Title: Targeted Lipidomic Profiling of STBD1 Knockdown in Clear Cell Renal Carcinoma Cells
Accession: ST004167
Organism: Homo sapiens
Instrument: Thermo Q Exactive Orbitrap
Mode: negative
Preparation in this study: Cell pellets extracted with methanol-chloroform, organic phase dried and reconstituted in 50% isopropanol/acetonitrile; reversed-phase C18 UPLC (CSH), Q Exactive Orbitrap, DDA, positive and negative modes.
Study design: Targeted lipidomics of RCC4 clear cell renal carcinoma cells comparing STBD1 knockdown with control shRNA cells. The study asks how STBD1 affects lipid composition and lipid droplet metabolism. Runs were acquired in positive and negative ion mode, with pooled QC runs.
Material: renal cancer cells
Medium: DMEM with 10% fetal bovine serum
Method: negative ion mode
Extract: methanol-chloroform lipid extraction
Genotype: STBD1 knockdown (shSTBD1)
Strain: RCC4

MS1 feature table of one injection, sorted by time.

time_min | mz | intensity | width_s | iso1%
0.97 | 241.1079 | 1.5e4 | 19 | -
0.97 | 346.0560 | 1.5e4 | 18 | -
1.00 | 496.1198 | 1.5e5 | 8 | 34
1.00 | 960.3008 | 9.0e4 | 8 | 71
1.00 | 511.1276 | 8.8e4 | 9 | 28
1.00 | 626.1073 | 7.9e4 | 11 | 37
1.00 | 223.1337 | 7.3e4 | 8 | -
1.00 | 396.8913 | 7.0e4 | 9 | -
1.00 | 892.3139 | 6.0e4 | 8 | -
1.00 | 239.8148 | 5.6e4 | 13 | -
1.00 | 328.9039 | 5.5e4 | 9 | -
1.00 | 412.8652 | 5.3e4 | 8 | -
1.00 | 416.2111 | 4.6e4 | 6 | -
1.00 | 242.9434 | 4.6e4 | 9 | -
1.00 | 395.2441 | 4.5e4 | 6 | -
1.00 | 339.2176 | 4.4e4 | 9 | -
1.00 | 428.2082 | 4.3e4 | 6 | -
1.00 | 211.1337 | 4.1e4 | 16 | -
1.00 | 269.1314 | 4.1e4 | 8 | -
1.00 | 398.8867 | 2.9e4 | 5 | -
1.00 | 327.2180 | 2.9e4 | 16 | -
1.00 | 281.1759 | 2.7e4 | 9 | -
1.00 | 383.1900 | 2.6e4 | 8 | -
1.00 | 642.0816 | 2.4e4 | 8 | -
1.00 | 239.0595 | 2.4e4 | 15 | -
1.00 | 446.9003 | 2.3e4 | 14 | -
1.00 | 530.8643 | 2.3e4 | 9 | -
1.00 | 426.8344 | 2.1e4 | 8 | -
1.00 | 487.1948 | 2.1e4 | 6 | -
1.00 | 207.9308 | 2.0e4 | 14 | -
1.00 | 442.8080 | 1.9e4 | 6 | -
1.00 | 512.1985 | 1.9e4 | 6 | -
1.00 | 267.1968 | 1.8e4 | 54 | -
1.00 | 335.2230 | 1.8e4 | 9 | -
1.00 | 511.1089 | 1.8e4 | 8 | -
1.00 | 287.2228 | 1.7e4 | 13 | -
1.00 | 343.2131 | 1.6e4 | 13 | -
1.00 | 362.8756 | 1.5e4 | 19 | -
1.02 | 342.8625 | 1.8e5 | 13 | 22
1.02 | 361.1635 | 1.8e5 | 6 | -
1.02 | 372.1848 | 1.6e5 | 6 | -
1.02 | 333.1356 | 1.4e5 | 9 | -
1.02 | 311.2231 | 5.0e4 | 14 | -
1.02 | 421.2263 | 4.9e4 | 13 | -
1.02 | 394.8915 | 4.6e4 | 9 | -
1.02 | 448.3071 | 3.3e4 | 8 | -
1.02 | 538.0624 | 3.2e4 | 9 | -
1.02 | 225.1494 | 3.2e4 | 11 | -
1.02 | 333.2076 | 2.8e4 | 8 | -
1.02 | 386.8622 | 2.7e4 | 13 | -
1.02 | 310.9318 | 2.5e4 | 11 | -
1.02 | 480.8534 | 2.5e4 | 13 | -
1.02 | 314.2421 | 2.4e4 | 6 | -
1.02 | 762.0814 | 2.2e4 | 8 | -
1.02 | 312.2053 | 2.1e4 | 8 | -
1.02 | 299.2231 | 1.9e4 | 18 | -
1.02 | 250.9815 | 1.7e4 | 21 | -
1.02 | 227.1650 | 1.5e4 | 35 | -
1.02 | 313.2021 | 1.5e4 | 13 | -
1.05 | 354.9200 | 2.0e5 | 13 | 19
1.05 | 390.2401 | 1.9e5 | 5 | 24
1.05 | 409.0961 | 3.5e4 | 8 | -
1.05 | 447.1136 | 2.9e4 | 6 | -
1.05 | 439.3544 | 2.9e4 | 8 | -
1.05 | 240.8129 | 2.7e4 | 11 | -
1.05 | 438.0989 | 2.5e4 | 6 | -
1.05 | 224.8390 | 2.3e4 | 13 | -
1.05 | 514.8877 | 2.2e4 | 17 | -
1.05 | 236.8200 | 2.1e4 | 11 | -
1.08 | 338.9459 | 1.5e5 | 11 | 17
1.08 | 223.8407 | 8.3e4 | 19 | -
1.08 | 212.9106 | 8.2e4 | 21 | -
1.08 | 298.8935 | 4.1e4 | 27 | -
1.08 | 490.1654 | 3.8e4 | 8 | -
1.08 | 220.8461 | 3.4e4 | 15 | -
1.08 | 259.9270 | 3.0e4 | 13 | -
1.08 | 314.8678 | 2.8e4 | 16 | -
1.08 | 553.3318 | 2.0e4 | 7 | -
1.08 | 256.8739 | 1.6e4 | 29 | -
1.08 | 215.8166 | 1.5e4 | 26 | -
1.08 | 346.8724 | 1.5e4 | 19 | -
1.10 | 326.8884 | 1.7e5 | 24 | 23
1.10 | 202.8569 | 1.5e5 | 28 | -
1.10 | 216.8535 | 1.1e5 | 24 | -
1.10 | 301.9558 | 7.2e4 | 8 | 26
1.10 | 243.9059 | 6.3e4 | 18 | -
1.10 | 228.8535 | 4.4e4 | 27 | -
1.10 | 243.9134 | 3.7e4 | 29 | -
1.10 | 353.2005 | 2.6e4 | 10 | -
1.10 | 213.9106 | 1.8e4 | 6 | -
1.10 | 369.9430 | 1.6e4 | 8 | -
1.13 | 259.9007 | 1.7e5 | 26 | -
1.13 | 215.8457 | 1.2e5 | 27 | -
1.13 | 311.1690 | 1.1e5 | 13 | -
1.13 | 248.9843 | 2.8e4 | 54 | -
1.13 | 240.9112 | 2.4e4 | 16 | -
1.13 | 619.2893 | 2.2e4 | 11 | -
1.13 | 244.9532 | 1.7e4 | 10 | -
1.16 | 201.8489 | 9.7e4 | 19 | 17
1.16 | 303.8987 | 6.8e4 | 21 | -
1.16 | 415.8817 | 6.7e4 | 13 | -
1.16 | 300.7766 | 6.6e4 | 14 | -
1.16 | 447.9724 | 6.6e4 | 8 | 26
1.16 | 274.8959 | 5.6e4 | 14 | 25
1.16 | 328.8105 | 3.1e4 | 19 | -
1.16 | 458.0014 | 2.9e4 | 8 | -
1.16 | 217.8537 | 2.9e4 | 13 | -
1.16 | 216.8458 | 2.7e4 | 16 | -
1.16 | 244.8487 | 2.5e4 | 19 | -
1.16 | 206.9500 | 2.5e4 | 36 | -
1.16 | 297.7821 | 2.5e4 | 23 | -
1.16 | 561.9494 | 2.4e4 | 8 | -
1.16 | 586.3157 | 2.1e4 | 8 | -
1.16 | 664.0659 | 1.7e4 | 8 | -
1.16 | 394.2965 | 1.7e4 | 8 | -
1.16 | 386.8867 | 1.6e4 | 14 | -
1.16 | 388.1559 | 1.5e4 | 10 | -
1.19 | 299.7765 | 1.4e5 | 18 | -
1.19 | 312.8365 | 1.1e5 | 24 | 24
1.19 | 555.2731 | 9.7e4 | 11 | 40
1.19 | 300.7845 | 7.3e4 | 19 | 28
1.19 | 287.9037 | 2.9e4 | 37 | -
1.19 | 439.9406 | 2.6e4 | 10 | -
1.19 | 437.9437 | 2.5e4 | 6 | -
1.19 | 1365.9743 | 1.6e4 | 13 | -
1.19 | 301.7756 | 1.5e4 | 14 | -
1.21 | 234.8197 | 4.4e4 | 26 | -
1.21 | 445.8202 | 3.5e4 | 19 | 30
1.21 | 385.8861 | 2.6e4 | 18 | -
1.21 | 358.8265 | 2.5e4 | 13 | 35
1.21 | 263.7724 | 2.2e4 | 24 | -
1.21 | 215.1650 | 2.0e4 | 29 | -
1.24 | 498.2632 | 1.8e5 | 10 | 27
1.24 | 325.1846 | 1.4e5 | 11 | 16
1.24 | 256.9063 | 8.4e4 | 28 | -
1.24 | 257.0488 | 8.0e4 | 6 | -
1.24 | 225.7983 | 4.4e4 | 26 | -
1.24 | 277.1445 | 4.2e4 | 8 | -
1.24 | 219.8325 | 3.6e4 | 23 | -
1.24 | 315.2543 | 2.8e4 | 32 | -
1.24 | 401.8809 | 2.7e4 | 18 | -
1.24 | 286.0517 | 2.5e4 | 6 | -
1.24 | 277.8749 | 2.5e4 | 28 | -
1.24 | 444.8243 | 2.4e4 | 16 | -
1.24 | 213.8189 | 2.3e4 | 36 | -
1.24 | 283.7815 | 2.2e4 | 18 | -
1.24 | 271.9088 | 2.0e4 | 16 | -
1.24 | 256.1919 | 1.7e4 | 8 | -
1.27 | 653.3021 | 8.3e4 | 15 | 37
1.27 | 526.2579 | 8.2e4 | 10 | 28
1.27 | 260.8990 | 5.2e4 | 24 | -
1.27 | 319.8174 | 4.7e4 | 26 | -
1.27 | 293.8699 | 2.7e4 | 26 | 29
1.27 | 557.2894 | 1.6e4 | 8 | -
1.29 | 443.8235 | 4.8e4 | 23 | -
1.29 | 321.8143 | 4.4e4 | 28 | -
1.29 | 329.8464 | 3.3e4 | 26 | 21
1.29 | 233.1545 | 3.2e4 | 11 | -
1.29 | 400.9388 | 3.2e4 | 23 | 40
1.29 | 621.3054 | 1.7e4 | 10 | -
1.32 | 512.2998 | 3.6e4 | 11 | 30
1.32 | 343.2281 | 2.6e4 | 15 | -
1.32 | 227.7954 | 2.5e4 | 32 | -
1.32 | 343.8983 | 2.0e4 | 29 | -
1.34 | 524.2787 | 2.1e5 | 10 | 32
1.34 | 243.9531 | 1.3e5 | 94 | -
1.34 | 538.3156 | 6.0e4 | 11 | 31
1.34 | 612.3314 | 2.5e4 | 11 | 46
1.37 | 521.9912 | 2.4e4 | 10 | -
1.37 | 337.2058 | 1.8e4 | 10 | -
1.37 | 323.8115 | 1.7e4 | 21 | -
1.37 | 319.2281 | 1.6e4 | 16 | -
1.37 | 511.9622 | 1.5e4 | 7 | -
1.40 | 588.3315 | 5.1e4 | 11 | 29
1.40 | 450.2631 | 3.1e4 | 10 | 25
1.40 | 571.2893 | 2.2e4 | 13 | -
1.40 | 261.7755 | 2.0e4 | 29 | -
1.43 | 339.2002 | 1.3e5 | 11 | 19
1.43 | 552.2739 | 8.2e4 | 10 | 37
1.43 | 597.3053 | 8.1e4 | 13 | 28
1.43 | 564.3313 | 6.8e4 | 12 | 33
1.43 | 345.2439 | 2.4e4 | 8 | -
1.46 | 522.2842 | 6.0e4 | 13 | 35
1.46 | 483.2734 | 5.2e4 | 11 | 22
1.46 | 205.8394 | 4.2e4 | 82 | -
1.46 | 614.3467 | 2.7e4 | 10 | 40
1.46 | 568.2667 | 2.0e4 | 8 | -
1.46 | 217.9008 | 1.6e4 | 36 | -
1.48 | 528.2738 | 1.4e5 | 11 | 29
1.48 | 526.2945 | 1.2e5 | 10 | 32
1.48 | 476.2789 | 4.6e4 | 10 | 28
1.48 | 388.2532 | 3.3e4 | 11 | 31
1.48 | 409.2366 | 2.3e4 | 13 | 29
1.51 | 509.2890 | 1.5e5 | 13 | 27
1.51 | 257.8194 | 1.9e4 | 29 | -
1.54 | 526.3156 | 4.8e4 | 11 | 26
1.54 | 554.2895 | 4.8e4 | 10 | 41
1.54 | 207.8364 | 4.0e4 | 77 | -
1.54 | 590.3472 | 2.9e4 | 12 | 30
1.54 | 250.1448 | 2.0e4 | 11 | -
